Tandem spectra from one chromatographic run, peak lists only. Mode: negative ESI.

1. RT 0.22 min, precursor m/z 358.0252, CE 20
116.016 | 207
137.014 | 379
138.963 | 207
259.023 | 999

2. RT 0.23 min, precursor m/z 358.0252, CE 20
142.303 | 493
195.035 | 999

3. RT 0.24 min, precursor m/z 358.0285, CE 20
115.015 | 624
192.082 | 562
316.027 | 999

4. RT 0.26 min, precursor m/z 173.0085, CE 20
132.045 | 999

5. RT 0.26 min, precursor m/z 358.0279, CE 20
176.049 | 390
190.042 | 859
275.115 | 999

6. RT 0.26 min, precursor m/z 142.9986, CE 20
123.169 | 999

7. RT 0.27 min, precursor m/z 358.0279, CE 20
161.997 | 999
174.050 | 312
219.071 | 468
303.055 | 671

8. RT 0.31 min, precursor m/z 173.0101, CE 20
148.026 | 999

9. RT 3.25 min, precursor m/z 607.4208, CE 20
111.178 | 899
152.790 | 999

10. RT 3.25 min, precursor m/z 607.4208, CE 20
167.994 | 729
180.837 | 999
467.860 | 513
484.232 | 540

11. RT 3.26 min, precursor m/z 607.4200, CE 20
133.811 | 782
161.916 | 782
178.837 | 782
546.835 | 999

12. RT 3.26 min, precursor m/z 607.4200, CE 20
166.681 | 666
242.135 | 999
252.510 | 488
398.646 | 555

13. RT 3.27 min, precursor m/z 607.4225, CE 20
126.823 | 999
136.090 | 856
281.685 | 904

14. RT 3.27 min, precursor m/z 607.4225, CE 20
113.111 | 971
126.479 | 999
267.783 | 514

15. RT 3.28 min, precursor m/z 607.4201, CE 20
146.393 | 999
393.032 | 119
607.414 | 109

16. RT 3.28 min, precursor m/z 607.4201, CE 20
136.897 | 634
176.832 | 999

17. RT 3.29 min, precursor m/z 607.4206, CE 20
195.828 | 339
197.979 | 339
504.312 | 999

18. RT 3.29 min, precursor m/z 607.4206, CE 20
178.839 | 999
267.088 | 585
360.731 | 828

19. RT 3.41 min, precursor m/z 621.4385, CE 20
290.514 | 999

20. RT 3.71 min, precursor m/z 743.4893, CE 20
152.988 | 38
152.997 | 46
171.009 | 69
199.131 | 42
255.238 | 868
256.241 | 197
257.213 | 29
262.823 | 35
277.215 | 919
277.304 | 51
278.222 | 257
279.220 | 44
282.248 | 51
325.776 | 58
413.213 | 28
505.238 | 34
512.897 | 44
743.482 | 999

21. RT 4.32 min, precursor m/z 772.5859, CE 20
110.985 | 570
772.583 | 999

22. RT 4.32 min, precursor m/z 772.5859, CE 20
110.984 | 407
772.590 | 999

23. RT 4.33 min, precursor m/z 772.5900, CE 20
110.985 | 505
111.044 | 17
772.586 | 999

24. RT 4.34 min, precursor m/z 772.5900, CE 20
110.985 | 467
772.590 | 999

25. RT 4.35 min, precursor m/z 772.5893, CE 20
110.985 | 607
772.590 | 999

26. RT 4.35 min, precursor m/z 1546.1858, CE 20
772.587 | 999
773.591 | 383
1546.190 | 179

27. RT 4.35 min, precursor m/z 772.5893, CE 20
110.986 | 523
772.589 | 999

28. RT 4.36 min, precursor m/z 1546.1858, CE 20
772.585 | 999
773.587 | 302
1546.168 | 211

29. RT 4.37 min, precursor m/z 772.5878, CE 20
110.986 | 509
772.591 | 999

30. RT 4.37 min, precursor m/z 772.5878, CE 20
110.985 | 480
772.590 | 999

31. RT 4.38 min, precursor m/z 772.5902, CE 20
110.985 | 504
538.471 | 36
772.593 | 999

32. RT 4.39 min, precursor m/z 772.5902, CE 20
110.986 | 290
772.589 | 999

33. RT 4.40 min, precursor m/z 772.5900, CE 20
110.985 | 489
381.341 | 18
395.377 | 15
772.589 | 999

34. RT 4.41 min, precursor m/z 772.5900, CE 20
110.984 | 503
278.227 | 16
283.264 | 26
772.588 | 999

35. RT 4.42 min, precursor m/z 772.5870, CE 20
110.987 | 432
190.188 | 13
726.598 | 31
772.591 | 999

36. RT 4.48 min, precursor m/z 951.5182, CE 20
539.175 | 46
540.159 | 117
541.165 | 219
542.167 | 33
553.172 | 35
554.166 | 47
554.202 | 32
555.189 | 362
555.373 | 32
556.186 | 104
557.191 | 159
626.213 | 58
627.216 | 79
628.221 | 65
905.492 | 25
905.535 | 41
907.521 | 31
951.513 | 999

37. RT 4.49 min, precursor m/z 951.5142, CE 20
445.898 | 43
540.162 | 272
541.171 | 104
541.193 | 34
551.196 | 29
553.178 | 60
554.186 | 162
555.186 | 519
556.198 | 156
557.196 | 66
626.202 | 141
627.209 | 118
631.234 | 28
906.528 | 48
906.682 | 49
907.521 | 84
908.541 | 30
951.517 | 999

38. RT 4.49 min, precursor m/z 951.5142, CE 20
540.168 | 135
541.172 | 137
542.176 | 36
553.152 | 19
553.197 | 30
554.181 | 134
555.187 | 287
556.195 | 240
556.259 | 29
557.200 | 84
626.185 | 101
627.198 | 81
627.257 | 28
628.232 | 38
905.495 | 98
906.512 | 187
907.519 | 63
951.514 | 999

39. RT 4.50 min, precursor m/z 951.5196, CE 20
496.185 | 42
540.170 | 280
541.176 | 79
551.208 | 52
554.186 | 169
555.189 | 304
555.509 | 59
556.173 | 128
556.212 | 59
557.190 | 84
558.170 | 42
626.217 | 39
627.216 | 36
628.213 | 81
906.514 | 116
907.501 | 73
908.545 | 129
951.514 | 999

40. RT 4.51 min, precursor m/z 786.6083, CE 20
110.985 | 637
786.603 | 999

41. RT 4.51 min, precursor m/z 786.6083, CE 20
110.987 | 485
283.282 | 24
786.605 | 999

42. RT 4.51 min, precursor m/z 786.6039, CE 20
110.986 | 507
739.637 | 26
773.669 | 32
786.606 | 999

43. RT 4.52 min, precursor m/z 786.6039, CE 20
110.985 | 372
283.261 | 18
786.604 | 999

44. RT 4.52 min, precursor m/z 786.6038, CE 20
110.980 | 151
110.986 | 469
390.247 | 18
786.604 | 999

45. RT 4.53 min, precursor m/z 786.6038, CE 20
110.984 | 279
390.249 | 9
490.492 | 9
786.600 | 999

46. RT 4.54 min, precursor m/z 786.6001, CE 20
110.984 | 593
786.600 | 999

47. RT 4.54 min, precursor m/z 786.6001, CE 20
110.986 | 416
111.983 | 15
390.245 | 13
771.307 | 16
786.600 | 999

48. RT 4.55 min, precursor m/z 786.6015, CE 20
110.984 | 463
648.176 | 20
786.597 | 999

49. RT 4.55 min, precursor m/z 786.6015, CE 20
110.984 | 396
786.598 | 999

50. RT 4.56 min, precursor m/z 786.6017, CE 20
110.985 | 757
111.048 | 59
786.596 | 999

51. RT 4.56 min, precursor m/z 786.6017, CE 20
110.984 | 537
786.604 | 999

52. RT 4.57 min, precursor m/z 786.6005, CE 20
110.984 | 536
408.666 | 42
786.602 | 999

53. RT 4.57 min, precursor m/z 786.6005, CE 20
110.986 | 379
395.331 | 17
786.599 | 999

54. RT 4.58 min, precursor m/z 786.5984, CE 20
110.985 | 294
110.995 | 50
111.989 | 10
279.217 | 12
531.134 | 9
772.695 | 10
786.599 | 999

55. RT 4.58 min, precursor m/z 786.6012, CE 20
110.984 | 421
278.231 | 19
321.230 | 14
588.150 | 13
786.598 | 999

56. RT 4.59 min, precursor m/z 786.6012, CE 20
110.985 | 590
786.599 | 999

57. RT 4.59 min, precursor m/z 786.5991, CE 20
110.984 | 463
156.000 | 15
255.226 | 14
279.227 | 16
390.235 | 18
391.244 | 16
528.544 | 48
558.142 | 16
742.541 | 23
786.599 | 999

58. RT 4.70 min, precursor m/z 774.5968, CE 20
110.985 | 324
111.040 | 15
389.994 | 12
774.597 | 999

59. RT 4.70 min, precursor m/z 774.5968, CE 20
110.984 | 332
111.031 | 22
112.987 | 17
132.902 | 34
152.998 | 16
207.207 | 26
383.347 | 23
390.247 | 14
677.982 | 13
774.599 | 999

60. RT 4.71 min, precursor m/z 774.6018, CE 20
110.985 | 491
774.597 | 999

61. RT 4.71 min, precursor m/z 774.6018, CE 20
110.973 | 58
110.986 | 411
129.950 | 12
282.252 | 13
390.245 | 39
774.597 | 999

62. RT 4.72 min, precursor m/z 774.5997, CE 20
110.985 | 513
111.991 | 41
232.867 | 18
774.599 | 999

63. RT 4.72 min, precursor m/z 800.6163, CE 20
110.984 | 470
277.215 | 30
277.321 | 18
278.235 | 17
311.303 | 21
382.801 | 27
704.527 | 20
740.522 | 17
741.542 | 42
742.553 | 21
800.613 | 999

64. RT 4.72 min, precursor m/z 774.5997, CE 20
110.984 | 301
774.601 | 999

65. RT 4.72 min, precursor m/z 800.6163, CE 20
110.983 | 375
279.231 | 19
800.619 | 999

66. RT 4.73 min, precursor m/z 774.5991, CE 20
110.984 | 404
451.340 | 15
774.597 | 999

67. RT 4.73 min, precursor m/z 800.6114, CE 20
110.984 | 316
280.235 | 13
800.612 | 999

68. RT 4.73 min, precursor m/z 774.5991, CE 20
110.985 | 507
111.005 | 22
111.051 | 19
774.599 | 999

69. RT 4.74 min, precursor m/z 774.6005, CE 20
110.985 | 521
774.604 | 999

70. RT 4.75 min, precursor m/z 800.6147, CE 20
110.983 | 411
253.220 | 17
277.215 | 23
742.543 | 23
771.439 | 24
800.622 | 999

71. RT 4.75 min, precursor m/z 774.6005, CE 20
110.985 | 519
774.600 | 999

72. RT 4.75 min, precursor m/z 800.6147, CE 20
110.985 | 559
253.218 | 19
277.226 | 29
279.231 | 31
509.787 | 17
800.614 | 999

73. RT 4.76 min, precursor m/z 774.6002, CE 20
110.986 | 650
774.605 | 999

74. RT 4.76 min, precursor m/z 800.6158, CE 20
110.984 | 600
111.984 | 23
224.063 | 26
255.225 | 22
800.616 | 999

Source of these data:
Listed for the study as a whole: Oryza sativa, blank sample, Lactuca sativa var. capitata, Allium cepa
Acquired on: Waters Xevo G2 Q-Tof
This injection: organism: Eutrema japonicum; tissue: rhizome
Dataset: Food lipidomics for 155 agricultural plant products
